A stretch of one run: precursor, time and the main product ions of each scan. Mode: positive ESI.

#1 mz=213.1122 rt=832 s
minor: [130.0809 173.0949]
dominant: [213.1129]

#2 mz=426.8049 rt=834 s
minor: [128.9541 182.8938 190.8827 191.9047 199.9942 212.0006 215.0919 244.8356 258.9950 302.1349 341.2026 356.2272 362.1820 381.2027 385.1859]
major: [258.8856]
dominant: [90.9757 425.2871]

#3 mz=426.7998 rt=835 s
trace: [365.0082]
minor: [92.9805 101.0710 135.0016 158.9610 184.8890 203.1248 213.0483 226.9520 255.0904 256.8853 258.8677 258.8796 271.9796 277.0355 285.9912 286.9470 288.9442 327.1312 346.9694 357.2238 358.9427 361.9229 381.9816 385.2346 386.2332 424.2607 425.2165 425.2925]
major: [190.9025]
dominant: [90.9761]

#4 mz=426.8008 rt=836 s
minor: [82.9383 92.9818 185.8856 191.0553 191.8981 244.9484 259.1259 260.8772 276.9029 277.9756 286.1799 287.1257 292.9571 321.1971 346.7849 368.9700 370.9152 378.8342 385.2333 397.2554 402.2212 406.0288 410.1784 417.3606 424.7294]
major: [258.8888 425.2084 425.2862]
dominant: [90.9774]

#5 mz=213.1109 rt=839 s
minor: [131.9913 170.1884 197.0809]
dominant: [213.1108]

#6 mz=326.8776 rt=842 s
trace: [194.1188 229.0358 264.8952 281.9040 289.1572]
minor: [98.9185 125.0665 139.0744 149.1340 159.9715 162.9974 186.2022 190.0615 228.8972 235.8875 261.9029 262.8947 263.8875 263.9824 276.0596 279.8773 282.9070 297.1118 307.1738 325.2120 325.2631 325.2943]
major: [190.9047]
dominant: [90.9774 158.9644]

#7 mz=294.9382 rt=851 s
minor: [160.0229 161.0177 182.8956]
major: [90.9701 158.9610]
dominant: [226.9488]

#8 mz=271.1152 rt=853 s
minor: [90.9765 125.0820 134.0175 135.0009 203.0639 208.0938 228.8763 246.9972 253.0873]
dominant: [271.1124]

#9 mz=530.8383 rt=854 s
trace: [90.9756 134.0197 184.8875 223.0909 269.0621 294.9440 325.2054 329.9956 350.8362 360.8769 379.7837 391.1418 466.1938 529.0267]
minor: [158.9702 162.0556 190.9031 203.0044 245.1200 255.9878 270.9781 271.1637 298.9752 306.8087 327.2207 336.9868 358.9504 363.7822 364.9731 365.2657 395.8604 464.7346 465.2172 529.2722]
dominant: [226.9511]

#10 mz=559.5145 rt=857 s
trace: [80.9451 158.9578 161.0222 162.9937 184.8873 190.9015 203.0636 218.9174 226.0358 227.9506 239.1237 256.2580 261.1120 279.9460 302.8225 313.3008 373.0737 421.7724 421.9080 422.9078 424.8219 446.9624 464.8427 488.7728 495.0934 496.2398 513.8512 536.0009 554.1949 557.4114 557.4442 557.5834]
minor: [90.9803 226.9518 557.4830]
dominant: [559.5145]

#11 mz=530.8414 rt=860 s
minor: [90.9782 134.0172 146.9263 198.0742 253.1032 265.2550 294.9307 295.9449 323.9225 325.2508 326.1301 359.9689 381.2784 394.8991 408.1607 438.9058 482.9552 487.8096 489.0092 490.9494 491.2114 529.0295]
major: [158.9648 161.0176]
dominant: [226.9516]

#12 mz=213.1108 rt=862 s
trace: [147.0723]
minor: [130.0869 131.0910 191.9768]
dominant: [213.1107]

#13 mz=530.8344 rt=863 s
trace: [209.0258 269.9925 386.1711 391.0689 394.9167]
minor: [80.9494 90.9814 191.9048 195.0423 200.9508 209.9121 229.0020 230.9851 285.9847 292.9346 321.8603 361.1730 362.9238 366.9588 453.9605 461.1812]
major: [158.9651]
dominant: [226.9515]

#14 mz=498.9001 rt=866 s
minor: [90.9919 159.9622 162.0476 162.9080 184.8914 227.7595 235.0031 243.8490 250.8855 260.9594 261.0909 275.9214 299.2092 320.8707 331.0979 375.2459 396.1411 429.1306 430.8469 430.9017 452.8268 496.3350 496.8329]
major: [90.9756 158.9650 362.9238]
dominant: [226.9524]

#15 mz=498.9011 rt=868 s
trace: [101.0723 203.0654 222.9059 264.2034 288.9442 335.0501 360.9564 363.9262 456.8265 496.3385 497.0285]
minor: [90.9736 162.9988 184.8863 185.8911 216.9259 225.9681 228.9624 252.8774 265.0821 298.9769 302.9832 320.8591 330.0224 362.8706 364.9215 385.2392 430.9149 496.5249 497.0711]
major: [158.9645 362.9304]
dominant: [226.9521]

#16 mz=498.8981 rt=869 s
minor: [162.9982 182.8967 184.8863 213.0136 216.9236 230.2467 242.8467 253.8733 294.9381 314.9825 315.8796 328.0015 330.9437 331.1887 347.8152 363.8491 364.9281 425.1806 430.9179 432.9478 433.0121 455.7810 482.2083 496.3384 496.4276 496.9848 497.0647]
major: [101.0691 158.9644]
dominant: [226.9548]

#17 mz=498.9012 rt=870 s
trace: [294.8749 329.0367 381.9209 388.8366 406.7440 409.7820 450.8348 452.8242 456.8363 496.3817 496.5364]
minor: [158.9612 161.0190 162.0149 162.9957 176.0416 228.9561 230.9851 243.9408 284.8106 285.8124 294.9350 303.1576 320.8624 346.7828 383.9833 386.8457 386.8864 430.9188 433.0127 496.3363 496.5006]
major: [90.9780 362.9235]
dominant: [226.9537]

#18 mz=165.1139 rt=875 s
minor: [120.0743 145.9374 148.0868 149.0813]
major: [124.0860]
dominant: [165.1161]

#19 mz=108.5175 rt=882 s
trace: [98.9402]
minor: [86.0079 86.8868 86.9939 88.0053 96.0080 97.9527 99.0098 100.0144 104.0211 105.9961 106.0136]
major: [97.0114 107.0152]
dominant: [98.0123]

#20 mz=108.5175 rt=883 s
trace: [77.9914 79.0003 83.9972 88.0038 92.0118 94.0124 95.0086 96.0069 100.9316]
minor: [100.0114 106.0130]
major: [87.0031 97.0096]
dominant: [98.0127]

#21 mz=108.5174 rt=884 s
trace: [77.0031 86.9460 88.0010 89.0118 99.0133 104.0156 105.0133 106.0179]
minor: [86.0064 95.0122 97.0092]
major: [87.0040 96.0104]
dominant: [98.0134]

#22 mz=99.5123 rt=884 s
trace: [74.9360 78.0023 90.9478 92.9479]
minor: [78.9988 89.0019 98.0071]
major: [87.0043 88.0041 96.0090]
dominant: [97.0092]

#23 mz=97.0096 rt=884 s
minor: [82.9956 86.9814 88.0060 95.0704]
major: [86.0081 95.0130 97.0077]
dominant: [87.0039]

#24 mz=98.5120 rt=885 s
trace: [74.9379 95.0120]
minor: [77.9985 86.0067 88.0047]
major: [97.0093]
dominant: [87.0039 96.0095]

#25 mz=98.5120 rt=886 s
trace: [82.9972 88.0042]
minor: [77.9979 86.0060 90.9483 95.0112 97.0097]
dominant: [87.0040 96.0092]

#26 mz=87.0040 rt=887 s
minor: [78.0002 85.0067]
dominant: [87.0040]

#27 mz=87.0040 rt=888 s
minor: [77.0000 78.9979]
dominant: [87.0033]

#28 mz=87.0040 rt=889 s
minor: [77.9985]
dominant: [87.0037]

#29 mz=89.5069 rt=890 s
trace: [86.0069]
minor: [77.9985]
dominant: [87.0040]

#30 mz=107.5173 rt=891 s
minor: [79.0238 88.9523 96.0080 96.1050 97.9526 98.0107 99.0142 103.9979 104.0183]
major: [87.0027 93.0188]
dominant: [86.0060 95.0128]

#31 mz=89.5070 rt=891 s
minor: [77.9987 86.0061]
dominant: [87.0039]

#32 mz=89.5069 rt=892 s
trace: [86.0060]
minor: [77.9985]
dominant: [87.0038]

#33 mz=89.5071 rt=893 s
trace: [86.0068]
minor: [77.9986]
dominant: [87.0038]

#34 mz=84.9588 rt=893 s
minor: [78.7928]
dominant: [84.9591]

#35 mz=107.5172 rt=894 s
minor: [77.0020 79.9420 88.9507 92.9482 95.0440 96.0079 97.9484 99.0073]
major: [90.9470 93.0201 95.0135 97.0091]
dominant: [86.0058 87.0038]

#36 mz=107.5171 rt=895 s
minor: [87.0062 88.0042 89.0587 89.9082 92.0170 101.8971 105.0246 105.9346]
major: [88.9515 91.0525 97.9524 98.0178 105.0412]
dominant: [86.0041 93.0213 95.0097 104.0165]

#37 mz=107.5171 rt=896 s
minor: [87.0031 93.0049 96.9950 98.0119]
major: [95.0090 95.0986 100.0129 104.0157]
dominant: [86.0062]

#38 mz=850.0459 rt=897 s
minor: [175.9867 182.1384 185.0966 186.9866 233.9418 236.9601 245.9360 305.8980 324.8491 329.9742 359.9487 389.2497 451.9551 471.9599 472.9392 500.1669 543.9692 560.1749 573.2358 601.5965 655.9669 675.9774 693.8781 695.9755 698.6387 714.7961 738.1075 759.6736 772.7066 809.0089 809.6048 810.0079 831.1630 842.0383]
dominant: [807.9988 850.0457]

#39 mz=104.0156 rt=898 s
trace: [93.9371 101.8733]
minor: [74.9365 84.9574 86.9533 87.0010 88.0482 90.0056 90.0217 90.9452 91.0022 97.0232 100.0290 100.9121 100.9552 102.1240]
major: [96.0075 99.0212]
dominant: [79.0174 88.0239]

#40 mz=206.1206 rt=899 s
trace: [102.9699 125.9727]
minor: [84.0420 84.9347 90.9460 98.9809 101.9410 105.0698 109.9687 115.9630 120.9821 123.9687 131.9745 136.9303 139.9795 140.9987 143.9962 146.9753 160.9692 163.9392 165.9445 178.9999 180.9681 181.1157 181.9510 182.1310 182.9756 184.9283 201.9334 203.8765 206.1177]
major: [125.9892 145.9331 162.0085]
dominant: [84.9599]

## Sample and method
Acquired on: maXis
Run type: blank
Title: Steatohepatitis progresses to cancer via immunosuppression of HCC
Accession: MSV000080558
